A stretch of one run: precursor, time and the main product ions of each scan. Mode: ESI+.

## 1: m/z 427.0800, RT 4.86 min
• 190.0320=6
• 192.0476=12
• 206.0271=41
• 222.0226=5
• 222.0585=100
• 366.0483=3
• 367.0569=4
• 395.0506=9
• 409.0674=4

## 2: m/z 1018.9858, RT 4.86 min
• 102.0361=2
• 152.0264=2
• 228.0093=100
• 488.9637=65
• 520.9907=12
• 684.2513=3
• 804.2615=2

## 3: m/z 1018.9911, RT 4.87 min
• 228.0090=100
• 414.3435=2
• 488.9645=66
• 520.9885=11

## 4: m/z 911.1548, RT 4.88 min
• 228.0091=100
• 230.0246=23
• 435.0444=24
• 467.0704=44

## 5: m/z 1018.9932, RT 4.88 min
• 228.0091=100
• 486.9576=2
• 488.9636=48
• 520.9893=12
• 957.0472=2

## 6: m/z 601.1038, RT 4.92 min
• 75.9924=3
• 98.0058=3
• 126.8298=2
• 178.0320=4
• 190.0322=64
• 205.0436=13
• 208.0426=5
• 220.0425=16
• 229.0439=6
• 336.0803=100
• 348.0805=43
• 365.0408=37
• 367.0571=11
• 382.0670=14
• 394.0665=26
• 601.1047=96

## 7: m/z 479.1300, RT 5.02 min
• 94.0169=4
• 137.0601=6
• 190.0311=4
• 193.2389=4
• 208.0617=11
• 253.9168=4
• 263.0139=100
• 264.0204=8
• 479.1286=91

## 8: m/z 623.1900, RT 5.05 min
• 77.9561=1
• 109.0763=3
• 126.0369=5
• 157.1013=2
• 204.0475=6
• 241.0414=3
• 243.9625=2
• 243.9861=48
• 245.0737=30
• 267.0560=49
• 301.0444=2
• 301.1388=11
• 345.0339=33
• 345.1284=2
• 402.1919=1
• 405.1345=9
• 589.1935=2
• 623.1841=100

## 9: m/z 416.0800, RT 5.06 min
• 120.0444=13
• 121.0478=5
• 137.0056=31
• 138.0090=15
• 139.0015=2
• 178.0322=11
• 179.0355=8
• 208.0427=100
• 209.0460=100
• 210.0370=4
• 211.0411=3
• 416.0809=25

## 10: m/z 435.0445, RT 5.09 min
• 137.0058=5
• 208.0424=15
• 228.0091=100
• 230.0246=27
• 435.0443=2

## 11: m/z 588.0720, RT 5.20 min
• 114.9669=3
• 137.0053=7
• 163.0211=8
• 190.0320=10
• 208.0427=18
• 234.0042=100
• 261.9991=12
• 263.0811=3
• 265.0963=3
• 266.1051=6
• 281.0922=14
• 282.0580=25
• 294.1000=5
• 309.0688=21
• 310.0538=3
• 327.0799=17
• 381.0366=10
• 588.0711=11

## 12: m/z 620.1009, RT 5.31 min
• 137.0056=29
• 190.0322=25
• 191.0390=24
• 192.0442=5
• 202.0324=6
• 205.0430=7
• 208.0427=67
• 217.0433=5
• 222.0588=7
• 230.0271=12
• 234.0042=31
• 235.0121=25
• 261.9986=10
• 381.0363=81
• 382.0440=100
• 394.0673=9
• 395.0710=20
• 602.1037=7

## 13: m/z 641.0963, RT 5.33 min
• 227.0249=59
• 230.0247=100
• 265.0405=58
• 298.0219=15
• 416.0480=3
• 417.0572=40
• 418.0667=13
• 434.0609=21
• 454.6617=2
• 478.0788=2
• 623.0809=3
• 641.0974=15

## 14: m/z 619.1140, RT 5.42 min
• 137.0056=16
• 178.0321=7
• 190.0320=100
• 191.0398=39
• 205.0430=38
• 207.0585=4
• 208.0427=39
• 217.0432=22
• 243.0586=12
• 259.0121=8
• 367.0567=12
• 379.0567=7
• 394.0678=85
• 395.0547=13
• 395.0716=12
• 583.0926=7
• 584.0754=5
• 601.1031=28

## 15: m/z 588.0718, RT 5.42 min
• 114.9671=2
• 115.9748=6
• 120.0443=6
• 137.0055=25
• 191.0401=10
• 202.0319=7
• 208.0427=59
• 229.0189=4
• 230.0273=13
• 232.9978=3
• 234.0042=43
• 235.0121=32
• 261.9988=13
• 263.0067=2
• 349.0633=2
• 381.0362=96
• 382.0441=100
• 588.0718=9

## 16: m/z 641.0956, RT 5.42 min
• 152.1409=3
• 208.0427=5
• 227.0259=27
• 230.0248=29
• 265.0405=100
• 298.0190=25
• 416.0511=6
• 417.0578=70
• 418.0637=34
• 485.0705=4
• 562.1913=4
• 616.5972=4
• 623.0877=31
• 641.0964=43

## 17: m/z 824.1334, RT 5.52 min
• 137.0054=8
• 190.0320=92
• 205.0428=2
• 206.0270=5
• 208.0426=23
• 367.0554=4
• 394.0678=100
• 601.1009=3

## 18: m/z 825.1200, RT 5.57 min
• 128.9825=3
• 137.0054=24
• 190.0320=13
• 191.0344=2
• 206.0271=23
• 208.0426=100
• 248.0191=2
• 366.0492=2
• 367.0569=17
• 394.0686=6
• 395.0575=9
• 413.0617=29

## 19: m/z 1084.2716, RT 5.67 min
• 137.0054=3
• 181.1009=2
• 190.0320=80
• 208.0429=12
• 367.0565=5
• 394.0678=100
• 395.0683=4

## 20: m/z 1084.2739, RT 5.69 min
• 190.0321=73
• 208.0428=13
• 394.0677=100
• 601.1018=2

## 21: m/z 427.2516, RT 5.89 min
• 197.0116=16
• 198.9912=10
• 213.0066=21
• 214.9856=41
• 229.0014=96
• 230.9807=12
• 232.9961=19
• 237.7818=2
• 247.0119=22
• 248.9908=12
• 265.0740=20
• 279.0898=12
• 281.0686=20
• 295.0850=8
• 297.0627=16
• 315.0719=2
• 363.1457=2
• 427.2511=100

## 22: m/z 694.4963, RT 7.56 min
• 327.0780=12
• 383.1407=35
• 439.2029=58
• 495.2654=100
• 551.3275=46
• 607.3907=53
• 663.4543=32

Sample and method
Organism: Pseudomonas
Instrument: Q Exactive
This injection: fraction: 1
Title: Fractions Pseudomonas
Accession: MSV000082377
